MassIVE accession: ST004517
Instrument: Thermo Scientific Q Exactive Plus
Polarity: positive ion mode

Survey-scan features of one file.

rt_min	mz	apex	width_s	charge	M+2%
13.10	595.420	9.9e5	5	2	-
13.10	199.169	9.9e5	3	-	-
13.10	322.258	8.6e5	3	-	-
13.10	104.107	8.3e5	3	-	-
13.10	349.258	7.0e5	2	-	-
13.10	617.433	6.9e5	5	2	-
13.10	542.388	6.8e5	5	-	-
13.10	371.240	6.1e5	2	-	-
13.10	355.263	5.9e5	3	-	-
13.10	305.232	5.4e5	3	-	-
13.10	306.278	4.8e5	4	-	-
13.11	410.310	2.7e6	3	-	-
13.11	454.337	1.9e6	3	-	-
13.11	573.407	9.3e5	5	2	-
13.12	400.341	3.1e6	3	1	-
13.12	551.394	1.0e6	6	2	-
13.12	644.457	5.2e5	6	1	-
13.14	455.351	9.8e5	3	1	-
13.14	437.340	5.3e5	4	1	-
13.14	492.344	5.0e5	6	2	-
13.15	507.368	1.2e6	6	2	-
13.15	529.381	1.1e6	6	2	-
13.15	399.357	6.6e5	4	-	-
13.15	417.295	5.1e5	5	-	-
13.16	600.430	3.5e6	5	1	7
13.16	474.248	5.1e5	5	-	-
13.16	583.404	5.1e5	5	-	-
13.17	512.341	3.9e6	4	1	-
13.17	454.292	3.7e6	3	1	-
13.17	672.488	1.7e6	6	1	-
13.17	485.354	1.5e6	5	2	-
13.17	141.983	9.4e5	81	-	-
13.17	200.995	8.2e5	19	-	-
13.17	630.441	5.9e5	6	1	-
13.19	463.341	1.4e6	5	2	-
13.19	584.399	1.1e6	5	1	-
13.19	454.828	5.6e5	5	2	-
13.19	207.017	5.4e5	75	-	-
13.20	383.330	3.4e6	3	1	-
13.20	297.232	2.5e6	3	1	-
